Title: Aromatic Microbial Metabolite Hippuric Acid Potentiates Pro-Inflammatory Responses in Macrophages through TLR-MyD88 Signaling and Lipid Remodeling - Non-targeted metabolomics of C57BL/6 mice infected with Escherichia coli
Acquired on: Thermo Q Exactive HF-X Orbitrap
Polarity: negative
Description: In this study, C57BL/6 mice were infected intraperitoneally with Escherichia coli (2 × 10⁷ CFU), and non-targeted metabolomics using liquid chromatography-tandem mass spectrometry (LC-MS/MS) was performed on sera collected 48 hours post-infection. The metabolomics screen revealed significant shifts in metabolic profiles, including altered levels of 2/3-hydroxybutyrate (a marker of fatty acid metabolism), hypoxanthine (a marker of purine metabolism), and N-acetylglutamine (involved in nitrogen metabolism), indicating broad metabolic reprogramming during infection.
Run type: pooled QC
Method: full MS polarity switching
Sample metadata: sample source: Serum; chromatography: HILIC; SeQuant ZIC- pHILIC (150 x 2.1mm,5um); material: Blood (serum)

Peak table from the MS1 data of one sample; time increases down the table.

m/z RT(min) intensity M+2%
147.0450 5.23 3.7e5 -
163.1128 5.25 1.1e6 -
134.0490 5.25 3.2e5 -
146.0458 5.27 3.4e6 -
131.0348 5.27 4.7e5 -
154.0873 5.31 5.5e5 -
164.0675 5.31 2.6e5 -
135.0662 5.33 3.1e6 -
87.0451 5.33 2.8e6 -
121.0294 5.33 2.3e6 -
76.9700 5.33 9.4e5 -
173.0954 5.33 3.7e5 -
79.9574 5.33 2.1e5 -
91.0220 5.34 3.6e6 -
138.0195 5.34 3.4e6 -
187.0723 5.34 3.3e6 -
143.1076 5.34 3.3e6 -
73.0295 5.34 1.5e6 -
129.0920 5.34 1.2e6 -
87.0087 5.36 9.0e5 -
238.1278 5.36 4.4e5 -
147.0490 5.36 2.1e5 -
84.0091 5.38 1.7e6 -
247.0631 5.38 2.0e5 -
135.0662 5.40 2.6e6 -
147.0451 5.40 1.0e6 -
307.0842 5.40 4.7e5 -
213.0153 5.40 3.1e5 -
189.0404 5.44 1.7e6 -
173.0954 5.46 5.8e5 -
164.0677 5.48 3.0e5 -
138.0196 5.50 3.5e6 -
237.1245 5.50 3.4e6 -
112.9855 5.50 2.5e6 -
147.0451 5.50 1.1e6 32
265.1479 5.50 4.1e5 -
217.0829 5.50 3.0e5 -
194.9058 5.50 2.4e5 -
123.9019 5.50 2.2e5 -
196.0727 5.51 3.0e6 2
129.0192 5.51 2.6e6 -
121.0294 5.51 2.3e6 -
189.0404 5.51 1.7e6 -
170.9968 5.51 8.1e5 -
231.0986 5.51 2.7e5 -
137.9865 5.55 2.6e5 -
372.9708 5.57 2.7e5 -
87.0087 5.59 1.0e6 -
75.0087 5.63 4.2e6 -
90.0277 5.63 8.3e5 -
146.0458 5.65 3.2e6 -
103.0400 5.65 2.3e6 -
115.0764 5.66 2.5e6 -
129.0193 5.66 2.1e6 -
87.0088 5.66 9.3e5 -
76.9700 5.66 8.3e5 -
142.9171 5.66 7.1e5 -
167.0575 5.66 6.1e5 -
172.9578 5.66 3.9e5 -
143.1076 5.68 3.1e6 -
90.0277 5.68 7.3e5 -
110.0359 5.68 3.6e5 -
336.8985 5.68 2.5e5 -
226.0834 5.72 5.6e5 -
138.0196 5.74 3.6e6 -
140.9192 5.74 2.2e6 -
90.0277 5.74 7.9e5 -
322.9884 5.74 3.3e5 -
324.9863 5.74 2.6e5 -
142.9171 5.76 2.9e6 -
121.0294 5.80 2.1e6 -
130.0872 5.83 4.2e6 -
103.0148 5.85 1.1e6 -
76.9700 5.87 8.7e5 -
91.0220 5.89 3.7e6 -
266.9986 5.91 2.4e6 -
115.0763 5.91 2.4e6 -
103.0400 5.91 2.2e6 -
157.1233 5.91 2.2e6 -
112.9855 5.91 1.8e6 -
73.0294 5.91 1.4e6 -
163.1128 5.91 9.4e5 -
254.9333 5.91 6.8e5 -
290.0068 5.91 4.0e5 -
182.8248 5.91 2.6e5 -
556.3261 5.93 4.4e5 -
137.1044 5.95 2.0e6 -
167.8514 5.97 2.9e5 -
143.1076 6.00 2.8e6 -
116.0716 6.02 3.4e6 -
266.9986 6.02 2.4e6 108
252.9353 6.02 7.2e5 -
197.9957 6.02 3.1e5 -
157.1233 6.04 2.1e6 -
158.1185 6.04 3.1e5 -
131.0905 6.06 3.4e6 -
166.9936 6.06 5.7e5 -
195.9978 6.06 2.5e5 -
174.9566 6.06 2.2e5 -
115.0763 6.08 2.3e6 -
101.0607 6.08 2.2e6 -
121.0294 6.08 2.0e6 -
199.0376 6.08 1.9e6 -
84.0091 6.08 1.7e6 -
129.0920 6.08 1.0e6 -
264.1089 6.08 6.7e5 -
202.1084 6.08 6.0e5 -
204.0876 6.08 2.9e5 -
138.0195 6.10 3.6e6 -
130.0846 6.10 4.1e5 -
130.0898 6.10 3.7e5 -
160.0978 6.11 3.0e5 -
112.9855 6.13 1.6e6 -
269.9618 6.13 2.2e5 -
131.0905 6.15 3.9e6 -
143.1076 6.15 2.9e6 -
157.1233 6.15 2.4e6 -
129.0193 6.15 1.9e6 -
221.0666 6.15 1.2e6 -
169.0982 6.15 1.0e6 -
172.9578 6.15 9.7e5 -
292.0048 6.15 3.8e5 -
169.8495 6.15 3.6e5 -
121.0505 6.15 3.3e5 -
100.9855 6.15 3.2e5 -
271.9598 6.15 2.4e5 -
136.1010 6.15 2.3e5 -
287.1361 6.15 2.2e5 -
300.9928 6.15 2.1e5 -
232.9246 6.15 2.1e5 -
196.0648 6.15 2.1e5 -
270.9459 6.17 3.5e6 100
199.0376 6.17 3.0e6 -
102.0560 6.17 8.8e5 -
206.0458 6.17 7.2e5 -
112.9855 6.21 1.7e6 -
285.9720 6.23 2.9e5 94
91.0220 6.25 3.4e6 -
152.9957 6.28 1.8e6 -
296.6863 6.28 3.9e5 -
273.9472 6.28 2.3e5 -
163.0611 6.30 9.5e5 -
267.0735 6.30 5.6e5 -
174.9566 6.30 2.7e5 -
89.0244 6.34 4.0e6 -
131.0907 6.34 1.7e6 -
87.0451 6.36 1.9e6 -
230.9523 6.36 1.6e6 -
232.9502 6.36 1.5e6 -
73.0294 6.36 1.1e6 -
138.0196 6.38 3.5e6 -
91.0220 6.38 3.3e6 -
157.1233 6.38 2.1e6 -
143.1076 6.40 2.9e6 -
101.0607 6.40 2.0e6 -
84.0091 6.43 1.8e6 -
168.0500 6.43 5.6e5 -
96.9697 6.47 2.2e6 -
121.0294 6.47 2.0e6 -
152.9957 6.47 1.9e6 -
128.0353 6.47 1.7e6 -
112.9855 6.47 1.2e6 -
152.0294 6.47 1.1e6 -
98.9667 6.47 6.5e5 -
223.0280 6.47 2.8e5 -
242.9873 6.49 1.9e6 94
201.0348 6.49 1.6e6 -
76.9700 6.49 1.0e6 -
179.0210 6.49 8.9e5 -
96.9773 6.49 5.8e5 -
113.0243 6.49 4.3e5 -
345.0122 6.49 4.1e5 -
327.1297 6.49 3.4e5 -
152.0231 6.49 2.4e5 -
185.0430 6.49 2.2e5 -
130.0902 6.49 2.1e5 -
75.0087 6.51 1.6e6 -
94.9794 6.51 4.3e5 -
143.1076 6.53 2.5e6 -
136.0403 6.53 4.8e5 -
123.9019 6.53 2.5e5 -
98.9668 6.55 2.4e6 -
154.0574 6.55 6.9e5 -
148.0437 6.57 4.1e6 -
152.9957 6.57 1.8e6 -
208.9346 6.57 1.8e6 -
84.0091 6.57 1.7e6 -
95.9801 6.57 8.7e5 -
216.0989 6.58 4.0e5 -
277.0151 6.58 2.4e5 -
187.0028 6.58 2.0e5 -
657.3226 6.60 4.4e5 -
121.0294 6.62 1.8e6 -
87.0451 6.62 1.7e6 -
179.0210 6.62 1.1e6 -
328.1570 6.62 3.1e5 -
303.0114 6.62 2.3e5 -
208.9346 6.64 2.3e6 -
152.9957 6.64 1.9e6 -
115.0764 6.64 1.9e6 -
76.9700 6.64 1.0e6 -
210.9316 6.64 9.5e5 -
174.9566 6.64 3.9e5 -
308.0776 6.66 4.4e5 -
84.0091 6.70 1.7e6 -
254.8821 6.70 1.7e6 -
75.0087 6.70 1.5e6 -
372.9708 6.70 3.8e5 -
330.8615 6.70 3.3e5 107
258.0749 6.72 2.8e5 -
162.8391 6.73 2.1e6 -
160.8420 6.73 1.9e6 -
154.0575 6.73 1.9e6 -
252.8842 6.73 1.6e6 -
197.8079 6.73 1.5e6 -
195.8108 6.73 1.2e6 -
199.8049 6.73 6.4e5 -
164.8360 6.73 5.9e5 -
302.0068 6.73 3.3e5 -
255.8816 6.73 2.0e5 -
173.0567 6.75 1.9e6 -
199.0975 6.75 2.2e5 -
135.0298 6.79 1.7e6 -
128.0352 6.81 1.3e6 -
260.1139 6.81 2.8e5 -
137.0355 6.81 2.5e5 -
152.9957 6.83 3.3e6 -
246.0572 6.83 3.2e6 -
329.1031 6.83 2.2e5 -
203.0826 6.85 2.8e6 -
75.0087 6.85 1.3e6 -
243.0622 6.85 1.1e6 -
154.0369 6.85 7.4e5 -
148.0438 6.87 4.0e6 -
191.0197 6.87 3.4e6 -
129.0193 6.87 2.3e6 -
208.9858 6.87 2.0e6 -
170.9969 6.87 9.8e5 -
87.0087 6.87 8.3e5 -
210.9829 6.87 5.6e5 -
174.9566 6.87 5.5e5 -
137.9865 6.87 4.1e5 -
300.0088 6.87 3.5e5 -
417.1152 6.87 2.3e5 -
140.0716 6.87 2.1e5 -
152.9958 6.89 3.9e6 -
87.0451 6.89 1.4e6 -
197.8079 6.89 7.4e5 -
160.8420 6.89 5.4e5 -
242.0784 6.90 1.4e6 -
105.0192 6.90 8.6e5 -
230.1034 6.90 7.1e5 -
326.9610 6.90 2.2e5 -
278.0549 6.92 9.9e5 -
155.0462 6.92 6.1e5 -
177.0404 6.92 4.4e5 -
213.0174 6.92 2.6e5 -
128.0353 6.94 1.4e6 -
197.0820 6.94 1.1e6 -
300.0395 6.94 6.7e5 -
188.0677 6.94 3.9e5 -
196.0649 6.96 1.9e6 -
145.0618 6.96 5.2e5 -
397.0654 6.96 2.8e5 -
171.0411 6.96 2.8e5 -
445.6997 6.96 2.5e5 -
135.0299 6.98 3.0e6 -
256.0595 6.98 2.6e6 34
348.0872 6.98 1.1e6 -
179.0561 6.98 9.2e5 -
280.0520 6.98 3.7e5 -
202.1198 6.98 2.6e5 -
244.1190 6.98 2.4e5 -
268.9014 6.98 2.1e5 -
93.0346 7.00 3.6e6 -
138.0196 7.00 2.6e6 -
130.9572 7.00 2.0e6 -
84.0091 7.00 1.5e6 -
153.0305 7.00 1.3e6 -
294.9934 7.00 6.7e5 -
495.1197 7.00 6.1e5 -
324.9865 7.00 2.6e5 -
264.0878 7.00 2.6e5 -
279.0390 7.00 2.4e5 -
241.1083 7.00 2.4e5 -
199.8050 7.02 3.1e6 -
164.8361 7.02 1.3e6 -
175.0724 7.04 3.0e5 -
155.0115 7.04 2.8e5 -
196.0649 7.05 2.5e6 -
101.0607 7.05 1.5e6 -
181.0367 7.05 1.2e6 -
116.0505 7.05 1.1e6 -
298.0932 7.05 1.0e6 -
187.0976 7.05 1.0e6 8
261.0412 7.05 9.8e5 35
414.1708 7.05 5.1e5 -
377.0480 7.05 4.2e5 -
98.9738 7.05 3.6e5 -
142.0661 7.05 3.5e5 -
201.0536 7.05 2.3e5 -
192.0336 7.05 2.1e5 -
91.0221 7.07 2.3e6 -
242.1035 7.07 4.3e5 -
180.0336 7.07 3.4e5 -
154.9473 7.07 2.3e5 -
239.0594 7.09 2.8e6 30
94.9251 7.09 1.6e6 -
650.1401 7.09 1.5e6 -
188.0928 7.09 6.9e5 -
178.0543 7.09 5.1e5 -
237.1245 7.11 2.7e6 -
130.9572 7.11 2.3e6 -
76.9700 7.11 8.8e5 -
171.1027 7.11 5.4e5 -
143.0461 7.11 2.5e5 -
233.0779 7.11 2.2e5 -
283.0299 7.11 2.1e5 -
653.1401 7.11 2.1e5 -
149.0454 7.13 2.8e6 -
286.9120 7.13 2.4e6 -
146.0822 7.13 1.2e6 -
269.0547 7.13 1.1e6 43
472.1294 7.13 3.6e5 46
233.9243 7.13 2.4e5 -
164.8395 7.13 2.1e5 -
204.0859 7.15 2.4e6 -
119.0349 7.15 2.0e6 -
167.0228 7.17 1.1e6 -
197.8079 7.17 9.8e5 -
199.8050 7.17 5.0e5 -
236.0599 7.17 3.0e5 -
96.9618 7.17 2.4e5 -
93.0346 7.19 3.4e6 -
91.0221 7.19 2.3e6 -
232.9247 7.19 1.5e6 -
75.0087 7.19 1.2e6 -
132.9542 7.19 8.6e5 -
315.0723 7.19 8.5e5 -
474.2102 7.19 5.3e5 -
131.0461 7.20 2.6e6 -
217.1082 7.20 2.6e6 -
84.0091 7.20 1.6e6 -
288.9090 7.20 1.1e6 -
185.0222 7.20 6.1e5 -
651.1434 7.20 6.1e5 -
652.1360 7.20 5.1e5 -
212.9285 7.20 4.2e5 -
287.9116 7.20 3.6e5 -
333.0124 7.20 3.2e5 -
157.0869 7.20 3.2e5 -
254.0386 7.20 2.2e5 -
251.0774 7.20 2.1e5 -
187.0379 7.22 1.9e6 34
209.9342 7.22 1.5e6 36
273.1013 7.22 3.0e5 -
164.8394 7.22 2.1e5 -
212.0234 7.24 1.3e6 -
239.0037 7.24 1.3e6 -
255.0350 7.24 8.6e5 -
316.9809 7.24 6.4e5 -
98.9737 7.24 5.7e5 -
287.1249 7.24 4.4e5 -
267.1086 7.24 4.4e5 -
334.9916 7.24 3.3e5 -
238.0073 7.24 2.4e5 -
128.0716 7.24 2.1e5 -
91.0221 7.26 2.2e6 -
87.0451 7.26 1.2e6 -
98.9647 7.26 2.3e5 -
89.0437 7.26 2.2e5 -
151.0611 7.26 2.1e5 -
337.8982 7.26 2.1e5 -
343.0784 7.28 5.9e5 -
122.0854 7.30 1.6e6 -
134.8661 7.30 2.3e5 -
181.0288 7.32 1.4e6 -
132.0301 7.32 9.5e5 -
245.0002 7.32 5.0e5 -
114.0196 7.32 4.7e5 -
220.0827 7.32 4.5e5 -
152.0483 7.32 3.2e5 -
168.0335 7.32 2.1e5 -
70.9460 7.33 1.4e6 -
142.9985 7.35 7.4e5 -
163.0247 7.35 6.0e5 -
289.0696 7.35 4.8e5 -
196.0649 7.37 2.6e6 -
215.0925 7.37 6.5e5 -
96.9222 7.37 3.5e5 -
452.1192 7.37 3.4e5 -
254.9386 7.37 2.4e5 -
174.9566 7.39 7.6e5 -
96.9618 7.39 2.1e5 -
187.0192 7.39 2.1e5 -
330.9189 7.41 2.1e6 41
70.9460 7.41 1.9e6 -
258.9210 7.41 1.6e6 -
97.9730 7.41 1.1e6 -
311.9121 7.41 5.7e5 -
